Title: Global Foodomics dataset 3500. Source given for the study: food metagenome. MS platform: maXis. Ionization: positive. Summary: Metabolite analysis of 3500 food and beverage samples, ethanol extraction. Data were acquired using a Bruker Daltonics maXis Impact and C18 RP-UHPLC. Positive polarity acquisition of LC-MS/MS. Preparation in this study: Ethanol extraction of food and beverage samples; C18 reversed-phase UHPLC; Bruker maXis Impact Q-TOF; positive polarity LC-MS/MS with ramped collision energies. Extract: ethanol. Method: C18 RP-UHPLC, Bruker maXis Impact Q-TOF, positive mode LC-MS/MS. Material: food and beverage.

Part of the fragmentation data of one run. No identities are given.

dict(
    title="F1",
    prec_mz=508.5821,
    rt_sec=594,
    mzs=[508.5812, 506.5673],
    intensities=[10000, 2061]
)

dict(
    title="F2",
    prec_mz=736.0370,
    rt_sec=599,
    mzs=[306.2779, 184.0728, 599.5027, 597.4846, 164.0092, 307.2806, 433.2321, 120.9672, 601.5234, 308.2983, 337.2709, 695.4561, 474.3813, 575.5023, 598.4918, 576.5004, 175.1340, 233.1759, 600.5047, 108.0867, 117.0919, 157.1231, 696.4583, 263.2388, 732.5491, 115.0755, 304.2622, 236.1516, 123.1156, 577.5207, 121.1039, 367.2682],
    intensities=[10000, 3108, 2054, 1521, 999, 966, 897, 754, 685, 657, 657, 635, 599, 596, 588, 483, 428, 417, 400, 387, 345, 323, 317, 284, 276, 254, 251, 240, 232, 221, 210, 210]
)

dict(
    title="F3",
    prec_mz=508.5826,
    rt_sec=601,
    mzs=[508.5801, 506.5607],
    intensities=[10000, 948]
)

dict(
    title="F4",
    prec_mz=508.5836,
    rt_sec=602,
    mzs=[508.5817, 506.5677],
    intensities=[10000, 1207]
)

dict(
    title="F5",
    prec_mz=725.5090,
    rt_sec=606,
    mzs=[599.5031, 600.5070, 184.0743, 263.2388, 337.2729, 575.5030, 306.2825, 123.1173, 601.5002, 183.0388, 95.0878, 135.1152, 589.5240, 146.9814, 148.9967, 121.1002, 308.2944, 319.2619, 602.5161],
    intensities=[10000, 4531, 1769, 1505, 1462, 1005, 895, 834, 729, 676, 588, 558, 544, 452, 386, 369, 369, 347, 334]
)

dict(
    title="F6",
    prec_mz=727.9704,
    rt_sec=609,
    mzs=[184.0731, 727.9719, 599.5017, 600.5076, 589.5217, 185.0751, 575.5012],
    intensities=[10000, 1138, 778, 451, 362, 319, 253]
)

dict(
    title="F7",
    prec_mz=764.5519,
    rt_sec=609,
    mzs=[184.0732, 457.2338, 576.5027, 761.6113, 458.2348, 627.5368, 762.6108, 164.0085, 577.5093, 185.0762, 601.5268, 623.4998, 459.2499, 117.0906, 137.1057, 628.5394, 146.9793, 175.1317, 498.3757, 120.9662, 337.2738, 721.4769, 306.2789, 760.5987, 575.4985, 115.0784, 233.1735, 499.3846, 762.5699, 95.0842, 108.0889, 439.2188, 762.5120, 93.0688, 157.1229, 761.4952],
    intensities=[10000, 3296, 2852, 1682, 1238, 1199, 1117, 992, 859, 815, 809, 761, 743, 723, 676, 587, 557, 557, 515, 471, 462, 459, 456, 444, 432, 424, 403, 394, 388, 341, 320, 317, 311, 290, 290, 287]
)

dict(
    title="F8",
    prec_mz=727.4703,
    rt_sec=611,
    mzs=[184.0731, 727.4692, 599.5039, 589.5194, 600.5036, 590.5228, 125.0012, 575.5045, 263.2361],
    intensities=[10000, 1947, 981, 862, 458, 379, 246, 221, 209]
)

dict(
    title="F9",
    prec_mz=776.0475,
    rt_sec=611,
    mzs=[184.0725, 146.9829, 721.4749, 597.4861, 185.0762, 575.5055, 772.5845, 186.0783, 505.3389, 175.1324, 447.2958, 598.4929, 621.4194, 773.5857, 117.0930, 722.4791, 563.3771, 389.2515, 503.3262, 679.4630, 504.3435],
    intensities=[10000, 1392, 1338, 1324, 1069, 628, 575, 391, 367, 363, 355, 350, 290, 266, 257, 252, 244, 216, 216, 214, 211]
)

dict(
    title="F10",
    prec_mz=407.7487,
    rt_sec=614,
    mzs=[184.0723, 189.0067, 163.0138, 174.9892, 125.0001, 86.0973, 181.0228, 185.0105, 157.0151, 183.0330, 155.0018, 140.9857, 190.9998, 167.0370, 335.1677, 169.0146, 199.0003, 283.2664, 225.0410, 184.9854, 176.9830, 185.0770, 201.0058, 199.0226, 205.0150, 253.0701, 143.0033, 337.1635, 258.0016, 169.0003, 102.0916, 152.9931, 203.0178, 98.9837, 171.0313, 104.1097],
    intensities=[10000, 7119, 6631, 5259, 3906, 3428, 3311, 2568, 2473, 2426, 2091, 2054, 2019, 1912, 1899, 1840, 1804, 1804, 1792, 1685, 1625, 1602, 1589, 1553, 1445, 1315, 1302, 1255, 1194, 1183, 1135, 1135, 1135, 1123, 1123, 1075]
)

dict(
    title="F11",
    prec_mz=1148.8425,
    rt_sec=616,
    mzs=[184.0735, 780.5529, 758.5711, 781.5577, 759.5696, 721.4795, 597.4838, 782.5597, 146.9815, 722.4807, 185.0771, 760.5781, 598.4908, 575.5048],
    intensities=[10000, 6411, 4875, 2793, 1997, 1680, 741, 732, 709, 674, 416, 408, 396, 340]
)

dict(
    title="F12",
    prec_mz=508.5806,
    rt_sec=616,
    mzs=[508.5811, 506.5636],
    intensities=[10000, 1037]
)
